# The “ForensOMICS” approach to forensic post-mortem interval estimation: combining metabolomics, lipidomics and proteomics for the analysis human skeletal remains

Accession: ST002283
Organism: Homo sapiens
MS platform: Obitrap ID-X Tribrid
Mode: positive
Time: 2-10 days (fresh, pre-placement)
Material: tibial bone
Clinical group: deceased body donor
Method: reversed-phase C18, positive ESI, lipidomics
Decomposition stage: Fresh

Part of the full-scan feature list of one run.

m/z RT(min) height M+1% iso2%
866.1000 6.16 3.8e5 63 -
760.5799 6.16 3.7e5 40 -
955.3019 6.17 8.7e5 - -
796.6307 6.17 8.6e5 51 -
848.6623 6.17 7.6e5 78 -
823.6499 6.17 7.4e5 - -
533.7194 6.17 7.2e5 - -
519.3785 6.17 5.7e5 - -
534.3888 6.17 5.6e5 - -
1022.7872 6.17 4.7e5 - -
728.5899 6.17 4.7e5 - -
483.8799 6.17 4.6e5 - -
509.7003 6.17 4.2e5 - -
675.5181 6.19 4.8e5 - -
877.6975 6.19 4.4e5 - -
952.3026 6.21 2.0e6 90 79
956.3009 6.21 5.9e5 30 -
826.6748 6.24 5.5e5 - -
1006.7919 6.24 5.4e5 - -
995.7597 6.24 3.7e5 - -
822.6468 6.24 1.5e6 - -
852.6895 6.24 6.1e5 48 -
825.6656 6.27 8.9e5 - -
691.5768 6.27 3.6e5 48 -
622.4414 6.27 3.6e5 - -
850.6776 6.28 2.1e6 55 -
808.6670 6.28 8.8e5 57 -
514.4265 6.28 8.1e5 - -
656.5833 6.28 7.1e5 40 -
773.2946 6.28 5.9e5 - -
774.2932 6.28 4.9e5 46 -
744.2626 6.29 2.2e6 76 53
772.2936 6.32 9.9e5 - -
979.7655 6.33 5.0e5 - -
469.3634 6.33 4.1e5 - -
654.5685 6.34 1.6e6 47 -
834.6828 6.34 1.3e6 38 -
682.5993 6.34 1.2e6 44 -
557.9162 6.34 1.1e6 - -
483.3777 6.34 9.6e5 - -
491.3759 6.34 8.3e5 - -
660.9877 6.34 6.4e5 - -
602.4442 6.34 6.3e5 - -
827.6008 6.34 5.1e5 53 -
717.5232 6.34 4.6e5 - -
708.5132 6.34 4.6e5 - -
539.3858 6.34 4.5e5 62 -
842.6706 6.34 3.8e5 50 -
986.7659 6.34 3.7e5 - -
706.5401 6.37 5.9e5 59 -
814.6405 6.37 4.9e5 63 -
619.5307 6.37 4.3e5 - -
969.7412 6.37 4.3e5 - -
968.7380 6.37 4.2e5 - -
862.6260 6.38 1.8e6 54 25
592.7555 6.39 6.0e5 - -
741.5326 6.40 6.6e5 56 -
794.5480 6.40 3.6e5 - -
1076.8409 6.41 8.7e5 114 -
1073.8342 6.41 5.9e5 102 -
790.5430 6.41 3.9e5 - -
722.5495 6.42 1.5e6 119 -
1108.3270 6.42 3.9e5 81 -
371.2663 6.42 9.6e5 33 -
1077.8458 6.42 8.9e5 - -
757.0419 6.42 6.6e5 - -
703.3386 6.42 6.6e5 176 -
704.6725 6.42 5.1e5 - -
1066.8534 6.42 5.1e5 - -
793.5464 6.43 6.9e5 - -
726.0608 6.44 6.2e5 - -
1074.3363 6.45 8.5e5 - -
787.5288 6.45 8.3e5 57 -
698.3486 6.45 5.9e5 - -
858.6037 6.45 5.4e5 - -
732.5530 6.46 2.7e6 42 14
689.4937 6.46 2.6e6 - -
746.5647 6.46 2.4e6 - -
813.5751 6.46 2.2e6 - -
704.5201 6.46 1.9e6 - -
726.5258 6.46 1.8e6 - -
777.5465 6.46 1.7e6 - -
835.5877 6.46 1.7e6 97 -
858.1025 6.46 1.5e6 - -
1124.8262 6.46 1.4e6 55 20
948.7209 6.46 1.3e6 - -
834.6161 6.46 1.3e6 - -
1080.8000 6.46 1.2e6 60 30
860.6677 6.46 1.1e6 - -
879.6140 6.46 1.1e6 107 -
1168.8529 6.46 1.1e6 70 27
901.6268 6.46 1.1e6 42 -
816.6425 6.46 1.1e6 48 -
760.2024 6.46 1.0e6 56 56
993.7506 6.46 1.0e6 91 -
776.5748 6.46 9.3e5 - -
756.5392 6.46 9.1e5 37 -
721.5869 6.46 8.5e5 44 -
703.4828 6.46 8.0e5 - -
1008.7413 6.46 7.9e5 - -
